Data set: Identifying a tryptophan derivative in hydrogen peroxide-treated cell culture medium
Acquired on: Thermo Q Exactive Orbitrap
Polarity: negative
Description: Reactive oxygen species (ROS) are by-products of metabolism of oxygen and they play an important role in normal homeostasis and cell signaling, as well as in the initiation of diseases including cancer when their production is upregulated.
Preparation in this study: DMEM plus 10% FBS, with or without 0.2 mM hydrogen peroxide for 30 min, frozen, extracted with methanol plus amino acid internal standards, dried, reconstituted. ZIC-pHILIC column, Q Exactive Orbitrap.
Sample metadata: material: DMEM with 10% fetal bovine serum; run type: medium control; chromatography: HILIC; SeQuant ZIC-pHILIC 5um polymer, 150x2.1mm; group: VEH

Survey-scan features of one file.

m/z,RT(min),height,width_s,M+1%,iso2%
157.050,0.11,1.3e5,9,-,-
144.974,0.13,1.6e5,141,-,-
118.050,0.13,1.4e5,8,-,-
213.186,0.13,1.3e5,8,-,-
142.050,0.13,1.3e5,10,-,-
146.024,0.13,1.2e5,14,-,-
115.052,0.13,1.2e5,10,-,-
162.019,0.13,1.2e5,10,-,-
211.133,0.13,1.1e5,10,-,-
120.069,0.13,1.1e5,10,-,-
136.039,0.13,1.0e5,10,-,-
199.075,0.13,1.0e5,7,-,-
98.966,0.13,1.0e5,10,-,-
144.066,0.13,1.0e5,11,-,-
253.217,0.13,9.9e4,6,-,-
229.025,0.13,9.7e4,8,-,-
241.217,0.13,9.5e4,8,-,-
297.244,0.13,9.4e4,6,-,-
146.965,0.13,9.2e4,19,-,-
92.046,0.13,8.3e4,8,-,-
150.001,0.13,8.2e4,8,-,-
151.039,0.13,8.0e4,10,-,-
199.097,0.13,8.0e4,11,-,-
135.944,0.13,7.9e4,6,-,-
150.055,0.13,7.8e4,8,-,-
156.066,0.13,6.8e4,11,-,-
169.123,0.13,6.6e4,11,-,-
171.019,0.13,6.3e4,11,-,-
158.081,0.13,5.7e4,10,-,-
125.060,0.13,5.5e4,13,-,-
269.212,0.13,5.5e4,10,-,-
104.999,0.13,5.0e4,8,-,-
129.066,0.13,4.9e4,10,-,-
138.055,0.13,4.9e4,10,-,-
169.061,0.13,4.6e4,10,-,-
269.249,0.13,4.6e4,8,-,-
174.098,0.13,4.5e4,14,-,-
123.008,0.13,4.2e4,11,-,-
84.990,0.13,3.5e4,10,-,-
149.060,0.13,3.1e4,14,-,-
191.107,0.13,2.6e4,18,-,-
102.063,0.15,1.9e5,10,-,-
93.017,0.15,1.2e5,13,-,-
233.154,0.15,7.5e4,11,-,-
128.071,0.15,6.3e4,10,-,-
101.078,0.15,4.6e4,8,-,-
83.013,0.15,4.4e4,11,-,-
162.055,0.15,3.0e4,11,-,-
133.086,0.15,2.8e4,8,-,-
194.905,0.18,6.0e4,15,-,-
118.917,0.18,5.7e4,8,-,-
180.957,0.18,2.4e4,37,-,-
116.927,0.21,1.5e5,16,-,-
141.923,0.21,3.5e4,78,-,-
94.963,0.21,3.2e4,148,-,-
94.000,0.21,2.4e4,9,-,-
93.018,0.26,9.4e4,25,-,-
106.060,0.29,1.0e5,8,-,-
91.005,0.31,4.5e4,23,-,-
235.953,0.31,4.2e4,27,-,-
125.108,0.31,2.6e4,10,-,-
93.027,0.33,2.0e4,10,-,-
194.939,0.35,4.3e4,91,-,-
154.946,0.35,3.5e4,40,-,-
170.996,0.35,2.6e4,20,-,-
105.935,0.37,4.3e4,40,-,-
173.957,0.37,2.2e4,18,-,-
235.170,0.40,3.9e4,37,-,-
134.972,0.42,2.8e4,40,-,-
272.019,0.42,2.2e4,26,-,-
107.933,0.45,1.9e4,22,-,-
156.041,0.49,3.5e4,19,-,-
136.014,0.49,3.2e4,30,-,-
109.060,0.52,3.5e4,18,-,-
250.037,0.52,3.3e4,40,-,-
107.056,0.57,1.0e5,18,-,-
145.015,0.57,2.1e4,10,-,-
195.052,0.59,2.4e4,21,-,-
206.046,0.63,5.2e4,135,-,-
182.093,0.63,3.1e4,69,-,-
68.024,0.63,3.0e4,22,-,-
139.975,0.63,2.6e4,16,-,-
276.932,0.63,2.2e4,17,-,-
107.055,0.70,1.5e5,23,-,-
107.016,0.70,1.1e5,10,-,-
94.004,0.70,8.4e4,41,-,-
106.100,0.70,7.1e4,21,-,-
124.059,0.70,6.4e4,39,-,-
125.054,0.70,5.1e4,54,-,-
83.037,0.70,4.7e4,26,-,-
204.052,0.70,4.3e4,9,-,-
122.036,0.70,3.7e4,20,-,-
118.041,0.70,3.6e4,12,-,-
254.080,0.70,3.3e4,8,-,-
166.073,0.70,3.1e4,28,-,-
224.069,0.70,3.1e4,9,-,-
116.958,0.70,3.0e4,38,-,-
236.079,0.70,2.9e4,24,-,-
154.941,0.70,2.9e4,33,-,-
91.013,0.70,2.8e4,19,-,-
